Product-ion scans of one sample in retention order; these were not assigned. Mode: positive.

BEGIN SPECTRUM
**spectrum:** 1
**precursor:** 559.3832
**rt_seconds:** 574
peak_mz|height
559.382|999
557.490|41
557.435|110
557.368|125
556.359|49
540.529|39
536.878|39
532.936|55
516.338|76
515.316|135
513.311|65
457.284|78
428.288|45
422.815|49
399.242|37
390.811|41
373.061|45
355.981|57
341.187|61
269.986|47
232.127|59
226.950|65
209.085|35
206.139|168
203.132|39
191.083|47
189.947|39
183.181|66
178.006|39
175.953|45
158.961|106
151.088|37
125.073|72
99.077|63
87.042|61
81.030|53
END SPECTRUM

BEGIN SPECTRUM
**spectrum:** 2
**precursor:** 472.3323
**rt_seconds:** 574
peak_mz|height
472.330|999
470.326|489
470.231|449
469.554|816
420.236|347
405.163|693
333.001|388
219.154|469
215.153|428
112.076|388
98.984|693
90.973|489
87.045|510
END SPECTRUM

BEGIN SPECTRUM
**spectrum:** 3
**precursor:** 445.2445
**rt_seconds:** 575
peak_mz|height
445.239|999
443.335|486
442.407|50
425.231|64
400.230|48
399.234|115
392.293|68
385.126|42
302.169|44
280.983|46
277.041|34
175.035|40
173.101|60
119.091|66
107.969|90
END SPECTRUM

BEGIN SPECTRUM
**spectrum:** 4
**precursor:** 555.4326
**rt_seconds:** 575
peak_mz|height
555.436|999
553.346|338
553.158|61
552.382|85
548.372|82
528.425|64
506.559|85
429.768|131
389.809|73
388.957|61
387.126|100
386.030|85
371.117|76
327.197|70
324.050|73
320.909|82
310.321|76
277.864|85
276.245|73
271.252|91
265.163|64
252.274|122
250.255|79
243.288|61
230.874|73
227.179|116
223.062|64
222.103|73
217.194|97
203.121|207
177.109|171
133.104|64
124.090|125
90.971|107
89.058|155
87.043|143
END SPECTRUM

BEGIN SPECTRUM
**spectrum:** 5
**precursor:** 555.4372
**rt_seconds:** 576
peak_mz|height
555.433|999
553.847|160
553.425|54
553.352|294
541.392|34
540.340|45
536.508|40
530.857|44
530.414|53
530.348|47
516.912|34
513.378|42
503.311|44
450.705|34
437.195|38
388.891|47
382.366|60
374.099|65
371.104|33
327.196|40
318.318|38
316.194|53
312.185|47
299.271|42
270.237|45
207.214|40
189.171|71
173.130|47
158.965|38
133.100|63
133.083|56
124.083|44
99.077|56
87.042|169
80.945|38
END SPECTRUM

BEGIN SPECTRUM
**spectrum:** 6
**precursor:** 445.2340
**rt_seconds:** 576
peak_mz|height
445.239|999
443.330|270
442.324|48
429.451|23
425.161|27
422.896|33
399.233|133
357.327|28
302.158|27
287.166|35
277.180|23
260.127|41
245.899|40
191.901|42
175.130|37
END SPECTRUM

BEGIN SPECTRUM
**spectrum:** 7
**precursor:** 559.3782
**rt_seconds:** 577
peak_mz|height
559.383|999
557.575|55
557.464|59
557.371|156
557.286|61
556.544|40
556.438|135
556.381|42
555.422|32
553.000|38
541.530|47
515.576|44
515.295|101
507.845|42
469.313|55
457.267|34
422.226|46
399.233|36
369.220|46
362.737|57
323.266|38
314.958|47
299.153|53
235.161|61
222.138|42
218.921|36
124.082|38
87.040|44
86.060|49
80.948|57
END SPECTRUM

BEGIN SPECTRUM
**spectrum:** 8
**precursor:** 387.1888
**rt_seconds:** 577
peak_mz|height
385.255|999
371.228|293
370.242|173
364.885|160
345.025|140
341.193|220
339.346|140
319.001|220
296.976|120
285.813|140
221.143|173
219.919|153
185.107|180
111.044|180
80.949|167
END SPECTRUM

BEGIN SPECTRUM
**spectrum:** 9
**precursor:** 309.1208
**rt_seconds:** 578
peak_mz|height
275.076|666
270.315|380
268.296|999
267.123|380
249.253|428
196.164|785
151.092|880
140.900|666
133.100|500
124.933|476
77.006|856
END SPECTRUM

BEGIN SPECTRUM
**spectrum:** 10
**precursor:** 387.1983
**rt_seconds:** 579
peak_mz|height
387.201|999
385.253|553
385.204|45
371.248|36
343.211|34
341.189|138
322.194|44
320.938|34
295.162|40
285.189|30
283.149|83
250.997|32
243.044|47
185.155|47
143.082|44
90.975|68
87.043|66
END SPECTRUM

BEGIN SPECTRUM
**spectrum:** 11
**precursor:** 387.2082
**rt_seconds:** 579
peak_mz|height
385.355|143
385.285|720
385.254|999
367.172|217
349.155|136
348.975|122
342.775|136
342.197|143
341.191|972
338.332|136
309.078|245
287.169|197
284.147|163
278.919|163
235.937|115
220.953|150
209.999|217
182.889|177
109.104|204
END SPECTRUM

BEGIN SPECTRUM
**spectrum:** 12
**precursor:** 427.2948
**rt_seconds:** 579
peak_mz|height
427.301|999
425.280|55
425.234|37
424.994|27
385.210|39
358.963|55
321.141|44
301.151|31
258.880|48
247.169|32
241.068|41
183.101|36
165.088|58
90.975|174
END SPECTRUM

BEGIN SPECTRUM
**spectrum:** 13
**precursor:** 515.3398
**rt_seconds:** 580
peak_mz|height
513.262|456
512.516|456
512.482|413
512.369|369
500.854|369
476.016|456
473.260|391
470.364|478
469.315|999
421.855|913
409.180|435
390.283|348
362.147|435
279.824|456
250.944|456
248.960|456
233.073|695
228.238|565
226.235|587
183.037|478
135.027|608
END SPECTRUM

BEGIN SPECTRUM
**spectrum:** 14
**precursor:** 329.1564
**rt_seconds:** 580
peak_mz|height
329.156|999
327.247|104
310.313|82
310.216|104
305.882|66
286.994|76
284.813|51
284.154|111
283.149|51
269.310|66
220.168|85
190.905|70
189.109|73
184.125|63
124.084|76
END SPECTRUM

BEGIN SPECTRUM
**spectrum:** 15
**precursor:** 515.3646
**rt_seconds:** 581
peak_mz|height
513.371|913
513.343|685
512.381|571
475.267|713
470.355|628
465.762|514
457.358|828
454.988|713
445.248|685
417.192|971
393.208|542
344.868|628
337.013|657
319.131|742
311.298|713
304.819|571
301.003|999
292.841|885
291.832|685
148.036|628
135.115|828
133.086|457
88.045|742
84.043|599
END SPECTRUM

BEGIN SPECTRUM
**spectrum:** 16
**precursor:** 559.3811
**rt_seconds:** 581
peak_mz|height
559.385|999
557.357|79
556.361|305
542.366|79
516.281|47
515.316|217
469.319|77
415.241|45
393.212|57
351.138|51
317.086|64
287.127|40
255.091|51
226.942|49
194.083|38
190.884|43
187.221|47
163.106|55
158.961|45
146.086|62
145.085|109
89.060|47
87.042|104
END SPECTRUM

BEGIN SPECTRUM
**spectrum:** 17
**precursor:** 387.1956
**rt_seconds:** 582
peak_mz|height
387.197|999
385.279|154
385.250|99
385.215|81
385.171|36
385.084|33
364.195|23
283.191|22
282.272|26
278.964|39
267.154|33
243.114|45
232.142|26
205.190|32
94.076|30
END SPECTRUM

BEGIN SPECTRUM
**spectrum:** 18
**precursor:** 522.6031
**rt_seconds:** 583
peak_mz|height
522.600|999
520.564|146
520.339|65
519.329|100
509.429|65
504.970|76
480.321|122
479.324|186
466.529|54
465.065|81
436.659|92
435.144|59
424.191|76
405.808|62
401.310|70
392.186|65
353.269|65
344.238|138
327.199|89
323.801|54
311.301|59
298.339|86
270.315|46
255.172|70
227.126|62
190.901|119
170.961|89
149.019|67
133.087|67
END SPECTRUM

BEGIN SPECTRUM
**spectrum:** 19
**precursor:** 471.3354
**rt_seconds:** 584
peak_mz|height
469.409|593
469.355|593
469.296|749
468.545|500
468.511|749
468.423|812
468.321|656
453.328|874
297.750|999
281.121|562
268.997|500
187.040|812
169.066|656
162.908|718
147.116|812
133.086|625
END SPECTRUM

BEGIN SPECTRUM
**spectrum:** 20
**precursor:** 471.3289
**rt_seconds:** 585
peak_mz|height
471.329|999
469.538|70
469.377|70
468.793|37
468.545|116
468.411|41
468.217|64
452.324|45
432.989|39
428.795|43
421.211|48
404.976|33
402.991|50
402.817|41
392.859|50
390.266|48
386.081|48
329.160|54
293.295|37
293.143|31
286.041|46
240.149|58
231.201|43
219.153|56
216.134|39
185.172|70
181.086|43
172.114|39
149.092|70
137.002|81
95.085|58
86.103|33
END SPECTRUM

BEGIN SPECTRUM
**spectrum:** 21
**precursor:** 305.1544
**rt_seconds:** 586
peak_mz|height
305.156|999
303.138|191
275.110|76
262.215|54
178.066|105
177.097|60
138.904|121
113.061|111
END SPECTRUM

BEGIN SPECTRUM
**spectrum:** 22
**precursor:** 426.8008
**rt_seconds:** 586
peak_mz|height
425.276|410
425.202|999
386.969|901
383.124|311
364.405|426
335.272|590
291.182|377
268.815|442
258.958|262
190.962|377
184.977|426
171.126|311
166.087|328
132.987|491
90.979|737
80.949|360
END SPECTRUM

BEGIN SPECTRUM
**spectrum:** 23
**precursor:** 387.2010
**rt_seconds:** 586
peak_mz|height
387.199|999
385.669|29
385.289|192
385.253|334
354.222|43
342.188|30
341.189|64
339.342|85
338.280|35
283.149|42
265.000|43
259.130|53
225.050|29
216.927|75
172.865|29
97.100|43
END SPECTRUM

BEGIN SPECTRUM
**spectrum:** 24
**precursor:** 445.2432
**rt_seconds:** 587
peak_mz|height
445.237|999
443.420|32
443.343|205
443.298|172
443.184|37
399.237|133
399.186|39
398.794|35
385.250|42
384.207|28
364.980|44
341.191|79
329.173|98
277.100|35
242.290|39
231.132|47
215.103|40
189.052|44
168.070|49
165.090|51
107.969|47
95.083|44
END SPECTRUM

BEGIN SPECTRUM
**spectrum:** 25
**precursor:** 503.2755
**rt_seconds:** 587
peak_mz|height
503.282|999
501.342|311
500.361|54
478.399|54
464.194|50
462.987|39
458.971|46
458.280|87
457.285|93
438.190|44
435.109|39
411.320|42
411.274|58
357.246|48
332.196|48
329.168|42
319.190|46
299.063|39
265.141|35
208.209|50
163.101|83
163.045|39
152.068|71
97.101|60
END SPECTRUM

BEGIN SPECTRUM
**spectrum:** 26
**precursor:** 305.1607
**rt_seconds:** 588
peak_mz|height
303.141|999
269.850|213
249.075|320
151.017|253
107.963|280
END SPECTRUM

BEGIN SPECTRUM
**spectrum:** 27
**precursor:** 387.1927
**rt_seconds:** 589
peak_mz|height
387.198|999
385.290|209
385.255|91
385.148|20
380.946|31
375.356|25
357.342|32
343.804|23
342.193|28
341.186|63
338.342|37
327.182|22
313.871|37
263.151|25
250.971|32
222.970|20
184.899|48
117.053|39
80.942|28
END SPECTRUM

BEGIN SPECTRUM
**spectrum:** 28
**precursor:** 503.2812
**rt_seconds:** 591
peak_mz|height
503.279|999
501.316|183
488.284|49
484.329|47
458.273|51
457.264|115
455.991|60
454.436|49
448.278|60
399.243|49
389.058|39
363.019|72
339.136|35
300.204|66
297.090|60
270.944|45
254.987|43
233.225|49
209.118|37
144.073|55
109.102|60
90.976|43
89.059|49
END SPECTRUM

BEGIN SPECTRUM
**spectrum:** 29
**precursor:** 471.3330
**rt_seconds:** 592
peak_mz|height
471.330|999
469.534|32
469.436|27
469.397|25
469.321|46
469.049|30
468.537|70
468.342|23
468.299|32
468.269|25
467.530|32
415.209|23
332.992|37
311.141|30
274.806|24
171.133|24
157.075|31
118.970|41
112.112|23
101.057|33
97.101|24
END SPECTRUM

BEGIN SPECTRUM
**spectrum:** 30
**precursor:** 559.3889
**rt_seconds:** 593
peak_mz|height
557.888|198
557.383|553
556.486|215
556.418|603
556.383|553
555.431|231
542.971|182
540.620|256
539.522|215
519.183|190
495.144|223
490.956|173
470.326|165
451.034|239
401.231|256
399.225|380
391.256|198
387.445|264
368.344|223
357.073|231
344.785|239
319.991|223
305.008|206
228.227|182
185.083|165
179.101|165
176.010|248
172.979|190
157.117|173
145.085|339
115.072|198
101.091|231
87.043|999
85.097|198
80.947|264
79.937|322
END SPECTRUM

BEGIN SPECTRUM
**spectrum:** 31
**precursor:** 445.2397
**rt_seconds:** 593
peak_mz|height
445.242|999
443.337|125
443.298|175
442.361|27
427.261|33
406.993|47
404.976|36
399.233|118
379.230|29
355.252|39
342.192|36
263.921|32
257.135|26
236.056|44
203.066|51
183.062|48
107.967|36
END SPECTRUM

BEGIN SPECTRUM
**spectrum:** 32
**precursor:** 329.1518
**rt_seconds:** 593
peak_mz|height
329.155|999
327.247|101
327.220|154
327.085|70
310.315|41
207.124|51
162.998|77
90.975|156
END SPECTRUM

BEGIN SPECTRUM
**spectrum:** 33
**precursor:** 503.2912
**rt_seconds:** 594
peak_mz|height
503.284|999
501.377|106
501.322|59
501.272|106
500.285|50
460.288|61
459.709|36
458.243|56
457.274|108
449.247|50
443.341|66
437.228|54
437.190|81
433.271|47
432.376|84
415.250|77
399.236|43
353.234|68
341.191|45
330.036|50
306.890|54
297.103|38
285.028|61
264.993|54
239.150|50
172.967|70
140.071|66
END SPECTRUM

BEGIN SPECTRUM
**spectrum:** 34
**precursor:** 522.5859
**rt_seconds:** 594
peak_mz|height
520.578|999
520.509|287
520.360|255
519.455|298
519.264|234
502.496|329
496.973|234
480.324|552
479.327|701
466.531|223
465.198|266
454.995|234
443.247|255
438.194|234
416.243|244
397.023|202
382.971|276
382.244|212
355.847|202
355.191|255
329.133|191
309.835|181
282.274|223
277.806|351
276.816|181
264.269|903
238.901|234
230.981|191
222.812|212
217.919|191
190.907|212
171.139|244
147.072|234
97.100|266
90.970|202
90.050|223
END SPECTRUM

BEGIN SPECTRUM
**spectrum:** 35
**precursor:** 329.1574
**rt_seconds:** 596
peak_mz|height
329.157|999
327.243|34
327.205|43
327.181|85
327.143|45
310.325|57
296.770|65
283.152|75
209.091|43
190.897|41
91.981|51
90.976|63
89.061|57
END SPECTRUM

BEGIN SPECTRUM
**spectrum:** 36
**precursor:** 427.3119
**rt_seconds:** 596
peak_mz|height
425.297|999
425.223|460
424.451|619
411.419|340
337.312|540
336.212|600
275.075|500
258.902|660
254.973|580
217.120|400
190.904|400
176.140|600
165.087|580
142.942|440
90.975|699
80.946|600
END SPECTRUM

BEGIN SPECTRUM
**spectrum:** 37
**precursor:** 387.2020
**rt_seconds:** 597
peak_mz|height
387.198|999
385.291|67
385.252|240
385.036|28
371.223|53
347.017|44
341.194|85
299.149|39
295.189|55
240.972|36
189.107|21
162.996|24
107.957|32
76.997|37
END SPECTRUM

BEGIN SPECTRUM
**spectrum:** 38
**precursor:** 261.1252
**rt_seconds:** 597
peak_mz|height
203.177|780
189.097|902
161.097|999
END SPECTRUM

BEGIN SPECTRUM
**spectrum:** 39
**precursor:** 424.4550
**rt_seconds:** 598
peak_mz|height
424.456|999
422.284|87
380.299|96
373.282|105
365.145|96
354.975|87
348.768|79
303.150|74
271.107|135
266.143|96
257.047|87
255.231|87
200.200|87
172.126|109
168.889|87
160.924|92
152.025|100
141.161|122
100.116|140
END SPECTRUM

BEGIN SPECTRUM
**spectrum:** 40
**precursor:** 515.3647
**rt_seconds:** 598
peak_mz|height
513.511|451
513.428|280
513.346|646
512.503|999
512.251|841
475.368|244
473.285|207
469.365|305
469.323|487
458.279|231
454.968|231
395.872|280
351.212|280
347.016|293
328.810|195
316.971|305
302.819|207
293.178|426
287.111|378
270.316|195
266.000|512
258.251|268
256.266|293
228.239|487
181.082|280
163.099|329
END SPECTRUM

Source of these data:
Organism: Homo sapiens
Instrument: maXis impact HD
Sample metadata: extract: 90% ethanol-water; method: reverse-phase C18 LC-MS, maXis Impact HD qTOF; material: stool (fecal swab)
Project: American Gut Phase 1 - Metabolomics
Accession: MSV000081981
